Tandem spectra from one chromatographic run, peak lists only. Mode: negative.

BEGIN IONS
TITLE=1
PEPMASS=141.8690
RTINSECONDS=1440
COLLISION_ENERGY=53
121.968 999
69.993 883
105.053 828
141.870 828
73.056 774
END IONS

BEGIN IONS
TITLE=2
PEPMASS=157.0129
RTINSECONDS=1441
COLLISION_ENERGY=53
89.025 999
91.990 631
120.978 435
92.320 379
105.532 364
68.385 358
59.513 312
51.529 291
END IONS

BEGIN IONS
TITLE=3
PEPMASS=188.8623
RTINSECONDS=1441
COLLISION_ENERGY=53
61.988 999
160.880 200
142.870 192
124.893 176
139.966 129
152.112 127
57.014 110
END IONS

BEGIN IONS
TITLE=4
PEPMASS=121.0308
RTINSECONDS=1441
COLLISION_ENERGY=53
121.031 999
91.989 334
87.305 257
69.858 224
51.248 220
68.939 219
END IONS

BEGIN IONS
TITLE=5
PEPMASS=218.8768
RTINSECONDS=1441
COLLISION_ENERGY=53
61.988 999
91.992 175
154.949 125
138.113 111
68.995 95
198.250 92
78.023 86
140.902 85
END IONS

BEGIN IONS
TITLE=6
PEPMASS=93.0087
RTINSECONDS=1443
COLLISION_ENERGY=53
56.418 999
53.445 936
56.472 907
END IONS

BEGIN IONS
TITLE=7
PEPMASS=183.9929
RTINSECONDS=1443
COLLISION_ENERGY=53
68.996 999
69.999 257
113.991 177
57.976 153
91.989 118
181.806 108
112.987 107
145.985 92
55.941 91
END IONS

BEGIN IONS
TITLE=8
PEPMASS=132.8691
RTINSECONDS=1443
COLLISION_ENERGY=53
132.869 999
68.996 491
55.923 152
81.988 151
71.094 127
END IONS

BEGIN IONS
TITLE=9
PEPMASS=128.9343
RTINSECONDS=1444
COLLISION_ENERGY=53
84.944 999
91.991 483
66.313 223
68.652 208
63.864 203
67.381 198
END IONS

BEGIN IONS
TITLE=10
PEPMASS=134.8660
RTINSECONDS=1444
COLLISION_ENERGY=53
92.026 999
65.015 606
134.867 516
89.025 246
66.010 182
106.030 98
123.069 77
END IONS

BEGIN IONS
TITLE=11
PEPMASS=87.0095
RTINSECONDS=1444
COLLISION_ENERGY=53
65.069 999
67.943 943
56.001 942
59.898 930
62.901 911
70.003 900
58.037 846
51.927 802
56.087 772
71.063 770
65.022 749
60.018 735
63.044 730
57.935 725
62.041 671
END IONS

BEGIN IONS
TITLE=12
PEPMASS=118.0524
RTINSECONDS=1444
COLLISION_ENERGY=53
91.990 999
74.025 732
114.330 547
116.273 511
109.602 494
63.059 385
END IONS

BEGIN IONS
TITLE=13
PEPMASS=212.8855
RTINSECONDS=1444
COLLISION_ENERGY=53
120.900 999
61.988 782
91.991 338
187.786 167
106.928 165
159.812 159
END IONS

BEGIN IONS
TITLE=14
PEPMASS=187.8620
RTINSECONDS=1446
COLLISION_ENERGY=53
61.988 999
141.869 632
159.880 396
187.862 73
END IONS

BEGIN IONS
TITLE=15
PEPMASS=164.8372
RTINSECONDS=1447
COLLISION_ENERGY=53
164.837 999
78.960 247
62.055 140
87.124 125
122.114 124
END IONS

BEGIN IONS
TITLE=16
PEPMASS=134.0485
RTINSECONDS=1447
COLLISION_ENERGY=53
134.049 999
107.038 338
92.026 306
91.993 295
61.981 205
END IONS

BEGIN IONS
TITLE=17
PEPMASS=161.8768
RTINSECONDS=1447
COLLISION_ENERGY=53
161.877 999
143.866 984
87.442 430
159.607 425
58.453 423
81.849 404
142.718 393
115.432 393
60.917 392
102.773 377
101.535 374
END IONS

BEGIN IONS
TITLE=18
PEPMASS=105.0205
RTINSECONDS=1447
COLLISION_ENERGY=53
59.014 999
91.991 359
65.736 120
92.570 118
69.197 111
98.604 109
88.384 101
62.675 91
END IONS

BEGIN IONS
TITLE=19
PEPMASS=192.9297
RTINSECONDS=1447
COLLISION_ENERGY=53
61.988 999
143.823 919
165.025 908
112.940 862
79.909 848
END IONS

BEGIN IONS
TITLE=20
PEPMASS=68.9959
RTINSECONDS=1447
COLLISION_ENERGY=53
67.023 999
55.091 932
END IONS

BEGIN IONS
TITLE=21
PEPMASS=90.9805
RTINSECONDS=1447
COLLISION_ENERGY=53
88.942 999
61.224 852
58.788 785
END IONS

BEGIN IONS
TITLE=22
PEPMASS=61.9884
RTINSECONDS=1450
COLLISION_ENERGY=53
61.988 999
END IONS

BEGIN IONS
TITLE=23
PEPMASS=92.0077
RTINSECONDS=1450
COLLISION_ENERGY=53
59.690 999
60.778 943
51.499 931
END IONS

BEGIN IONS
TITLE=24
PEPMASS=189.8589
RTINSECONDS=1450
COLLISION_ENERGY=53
61.988 999
143.867 620
161.877 376
189.859 49
END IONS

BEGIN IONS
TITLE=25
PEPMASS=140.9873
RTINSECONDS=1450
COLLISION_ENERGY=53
91.993 999
91.988 646
110.132 636
105.874 605
79.009 536
58.919 506
END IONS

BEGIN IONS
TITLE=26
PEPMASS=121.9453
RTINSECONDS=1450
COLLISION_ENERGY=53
61.988 999
78.455 144
97.482 134
88.796 134
101.954 128
94.031 121
54.767 114
END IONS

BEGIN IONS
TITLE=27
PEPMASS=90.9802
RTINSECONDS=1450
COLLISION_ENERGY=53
63.051 999
68.028 923
66.403 901
51.305 858
END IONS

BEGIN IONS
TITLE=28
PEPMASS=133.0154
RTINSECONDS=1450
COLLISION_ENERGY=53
68.996 999
115.005 564
91.990 475
91.995 327
72.994 262
END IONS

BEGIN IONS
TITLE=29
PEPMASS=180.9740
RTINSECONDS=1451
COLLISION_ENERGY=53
92.027 999
92.921 957
91.990 941
135.034 777
155.912 701
111.889 691
142.908 644
72.071 601
125.862 594
76.070 590
77.926 560
END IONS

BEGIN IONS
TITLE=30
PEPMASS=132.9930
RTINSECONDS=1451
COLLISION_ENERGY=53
68.996 999
91.992 303
112.987 214
END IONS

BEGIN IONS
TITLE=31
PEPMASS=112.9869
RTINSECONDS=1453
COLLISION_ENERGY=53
68.996 999
END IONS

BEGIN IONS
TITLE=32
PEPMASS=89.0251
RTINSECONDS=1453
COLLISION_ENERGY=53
89.025 999
71.014 31
83.889 28
80.335 18
END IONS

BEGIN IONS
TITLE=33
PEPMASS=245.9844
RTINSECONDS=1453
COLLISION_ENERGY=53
61.988 999
END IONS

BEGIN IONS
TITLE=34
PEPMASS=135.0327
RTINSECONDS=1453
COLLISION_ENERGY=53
92.026 999
135.033 589
65.015 320
89.025 183
66.010 161
91.992 110
119.117 69
133.016 67
81.937 65
110.122 62
103.139 56
69.964 49
51.902 46
END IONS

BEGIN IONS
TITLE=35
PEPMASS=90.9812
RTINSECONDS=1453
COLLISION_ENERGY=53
79.231 999
63.653 922
56.074 898
54.843 872
END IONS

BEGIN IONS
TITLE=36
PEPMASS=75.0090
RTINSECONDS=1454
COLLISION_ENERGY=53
75.009 999
69.679 123
END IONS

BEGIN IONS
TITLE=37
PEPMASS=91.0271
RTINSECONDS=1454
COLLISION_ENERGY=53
63.497 999
84.655 923
END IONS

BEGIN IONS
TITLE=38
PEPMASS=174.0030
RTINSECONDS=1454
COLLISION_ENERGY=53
61.988 999
91.990 105
128.003 92
61.835 77
56.267 77
72.780 72
63.781 67
END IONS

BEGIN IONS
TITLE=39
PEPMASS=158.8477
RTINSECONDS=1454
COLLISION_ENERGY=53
158.848 999
111.744 603
88.376 582
57.735 562
78.505 562
56.328 481
60.524 461
END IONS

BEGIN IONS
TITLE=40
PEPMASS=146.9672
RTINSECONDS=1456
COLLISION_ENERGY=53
61.988 999
END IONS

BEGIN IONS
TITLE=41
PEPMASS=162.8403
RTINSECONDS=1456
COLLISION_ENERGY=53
162.841 999
61.988 227
96.074 44
100.040 43
101.055 42
85.051 36
57.040 33
END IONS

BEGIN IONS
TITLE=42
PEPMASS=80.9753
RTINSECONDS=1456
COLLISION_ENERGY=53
73.443 999
53.055 844
61.993 805
60.266 776
51.657 768
51.159 764
END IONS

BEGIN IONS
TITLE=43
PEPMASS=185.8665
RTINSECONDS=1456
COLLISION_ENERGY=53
61.988 999
139.874 671
157.885 389
57.976 169
END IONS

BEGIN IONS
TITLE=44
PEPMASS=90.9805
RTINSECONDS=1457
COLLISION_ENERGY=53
63.527 999
86.708 887
63.092 840
65.621 830
65.283 790
71.569 766
79.257 739
52.568 710
53.675 704
END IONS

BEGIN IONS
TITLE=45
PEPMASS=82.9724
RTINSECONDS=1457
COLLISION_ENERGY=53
75.913 999
69.181 974
69.302 934
78.301 902
50.502 815
54.988 781
END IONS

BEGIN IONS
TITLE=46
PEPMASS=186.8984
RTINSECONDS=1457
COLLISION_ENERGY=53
61.988 999
122.896 462
186.898 116
118.025 77
86.978 65
END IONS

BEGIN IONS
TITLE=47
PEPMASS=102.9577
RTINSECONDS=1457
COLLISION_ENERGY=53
74.352 999
65.487 948
END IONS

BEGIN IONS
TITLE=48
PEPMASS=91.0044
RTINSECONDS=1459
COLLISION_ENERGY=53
50.499 999
77.528 957
54.312 928
54.310 900
END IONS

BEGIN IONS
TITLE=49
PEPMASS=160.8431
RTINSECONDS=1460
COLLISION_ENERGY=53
160.844 999
91.993 51
59.913 39
59.931 28
END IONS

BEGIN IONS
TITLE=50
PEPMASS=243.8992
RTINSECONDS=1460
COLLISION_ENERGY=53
61.988 999
89.927 51
END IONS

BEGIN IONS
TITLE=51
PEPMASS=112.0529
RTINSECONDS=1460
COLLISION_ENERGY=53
112.053 999
102.450 101
80.284 100
76.039 92
69.162 90
56.841 78
50.459 75
END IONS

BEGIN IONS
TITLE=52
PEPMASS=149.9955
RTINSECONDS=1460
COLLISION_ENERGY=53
144.257 999
101.384 994
149.995 936
91.992 935
117.464 888
56.185 852
67.603 849
62.563 778
50.957 759
51.226 747
END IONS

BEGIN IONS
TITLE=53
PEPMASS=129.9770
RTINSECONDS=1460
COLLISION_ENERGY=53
61.988 999
END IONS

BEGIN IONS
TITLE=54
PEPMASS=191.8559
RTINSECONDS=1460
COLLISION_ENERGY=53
61.988 999
145.864 404
163.874 396
191.856 79
172.115 62
143.868 61
82.030 53
63.993 48
END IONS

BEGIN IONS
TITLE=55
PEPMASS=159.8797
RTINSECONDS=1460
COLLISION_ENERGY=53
141.870 999
61.988 916
159.880 868
98.009 180
91.993 176
86.977 171
55.937 154
END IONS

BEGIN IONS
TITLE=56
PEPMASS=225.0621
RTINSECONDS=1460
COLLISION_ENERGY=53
61.988 999
104.929 684
87.926 405
105.066 323
END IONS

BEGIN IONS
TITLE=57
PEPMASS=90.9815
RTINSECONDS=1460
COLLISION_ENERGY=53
88.298 999
69.925 908
65.265 836
69.065 834
51.847 748
END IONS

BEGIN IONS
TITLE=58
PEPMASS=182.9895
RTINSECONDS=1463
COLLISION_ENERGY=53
68.996 999
112.987 223
END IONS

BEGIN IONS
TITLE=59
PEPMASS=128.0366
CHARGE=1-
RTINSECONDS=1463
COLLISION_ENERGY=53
128.036 999
91.992 121
86.035 97
82.951 94
END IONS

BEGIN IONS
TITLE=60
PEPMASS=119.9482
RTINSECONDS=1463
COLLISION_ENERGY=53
61.988 999
END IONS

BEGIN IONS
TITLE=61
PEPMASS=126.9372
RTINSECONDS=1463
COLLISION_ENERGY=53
82.947 999
91.992 230
END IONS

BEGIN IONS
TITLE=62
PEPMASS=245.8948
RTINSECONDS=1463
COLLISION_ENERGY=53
61.988 999
END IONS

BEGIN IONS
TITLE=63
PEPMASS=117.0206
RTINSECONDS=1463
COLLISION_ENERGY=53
73.030 999
91.990 318
99.926 296
60.970 170
END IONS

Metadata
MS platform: Thermo Q Exactive Orbitrap
Study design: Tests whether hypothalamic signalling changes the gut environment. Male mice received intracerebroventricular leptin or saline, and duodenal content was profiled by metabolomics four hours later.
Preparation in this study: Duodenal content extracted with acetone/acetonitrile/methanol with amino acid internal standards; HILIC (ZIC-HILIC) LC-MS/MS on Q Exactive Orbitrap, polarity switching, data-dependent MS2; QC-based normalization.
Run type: pooled QC
Run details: material: Duodenum; chromatography: HILIC; Merck SeQuant ZIC-HILIC (150 x 2.1 mm, 5 µm); treatment group: Quality Control
Dataset: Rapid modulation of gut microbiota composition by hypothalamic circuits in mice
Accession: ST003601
